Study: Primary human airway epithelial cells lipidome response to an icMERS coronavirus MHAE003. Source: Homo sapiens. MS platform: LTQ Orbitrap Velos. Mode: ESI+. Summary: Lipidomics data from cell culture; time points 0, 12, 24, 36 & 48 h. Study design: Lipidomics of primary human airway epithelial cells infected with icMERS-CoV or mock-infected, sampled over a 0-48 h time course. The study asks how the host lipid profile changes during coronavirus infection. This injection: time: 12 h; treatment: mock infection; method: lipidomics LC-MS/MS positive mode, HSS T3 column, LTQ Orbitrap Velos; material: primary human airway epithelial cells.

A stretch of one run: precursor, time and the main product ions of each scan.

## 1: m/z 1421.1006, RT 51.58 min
703.7955, 6030
718.1553, 797
718.8130, 6997
732.7758, 892
901.0549, 511
901.9081, 10000
902.6693, 331

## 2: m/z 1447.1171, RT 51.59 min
703.7919, 5703
744.7474, 8438
758.7690, 1091
927.2498, 778
927.8855, 10000

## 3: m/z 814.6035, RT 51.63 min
184.1213, 2637
283.3300, 3154
516.7208, 393
627.8847, 1140
628.7589, 985
629.7304, 10000
631.4487, 372
673.8295, 484
716.8142, 338
755.2411, 334
756.1011, 615
756.8656, 1572
796.7997, 909
805.8713, 318

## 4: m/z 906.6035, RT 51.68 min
195.0898, 2612
309.8726, 7715
337.9387, 1433
429.2611, 4421
489.2337, 2603
529.6042, 3584
537.7354, 1694
548.7698, 2947
571.7869, 2369
584.7708, 3079
630.5204, 3118
646.9314, 10000
705.0156, 2102
721.9967, 2104
761.8553, 4058
825.8605, 1473
831.0653, 2979
847.8099, 2917
848.8790, 4438
858.4423, 2152
872.0719, 2993
889.8330, 5332

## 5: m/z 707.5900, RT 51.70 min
184.0732, 10000
185.0768, 3677
186.0775, 3735
187.0808, 1052

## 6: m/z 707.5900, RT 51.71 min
184.1448, 10000
185.1045, 4326
186.1390, 3271
187.1012, 823
583.7622, 307
688.7723, 1750
689.8495, 688

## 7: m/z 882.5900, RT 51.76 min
277.8540, 2523
444.0157, 2120
530.4506, 2513
571.9949, 3051
575.7757, 2024
579.0469, 3109
589.7424, 2732
604.6559, 2817
628.0961, 5699
647.9591, 2333
697.8044, 2542
709.7893, 2634
723.8801, 1972
759.7469, 2882
806.9530, 2680
822.7939, 10000
823.8745, 3210
824.8461, 4416
846.9197, 4428
848.2141, 2471
864.9884, 8863
865.8236, 7435

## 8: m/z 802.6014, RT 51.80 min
184.0967, 7759
444.5139, 484
445.2745, 415
503.4955, 498
504.5896, 1541
536.8490, 687
547.7756, 425
603.7620, 7817
604.5908, 417
617.6509, 2571
618.3632, 559
619.7969, 845
653.8570, 429
661.7561, 446
683.7085, 843
742.8314, 531
743.7297, 10000
745.0100, 415
770.6866, 776
784.7709, 5557
785.9458, 499
791.3108, 455

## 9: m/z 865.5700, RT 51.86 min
309.3742, 411
311.3087, 423
523.7051, 475
540.7333, 353
541.8153, 1220
587.7579, 556
603.9365, 407
604.9681, 353
605.7648, 1842
625.9507, 402
680.7310, 1237
706.6650, 670
726.0890, 452
733.7666, 529
734.8135, 1335
767.7373, 356
778.9066, 560
807.8840, 1378
833.8245, 10000
847.4189, 1576
848.0369, 2722
848.9851, 1121

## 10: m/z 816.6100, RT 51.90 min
184.0984, 10000
185.0860, 340
518.4888, 927
561.7604, 342
603.9074, 562
629.6712, 687
630.7669, 499
631.7745, 7891
632.4998, 390
633.6495, 442
731.6991, 2297
756.0558, 356
756.8311, 1113
757.8716, 1405
758.7821, 645
784.9192, 511
798.8416, 2086
799.9429, 2109

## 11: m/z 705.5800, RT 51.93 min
184.0731, 10000
185.0766, 2739
186.0774, 1046

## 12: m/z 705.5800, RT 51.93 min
184.1210, 10000
185.0769, 3423
186.2154, 828
686.7894, 464
687.8959, 1539
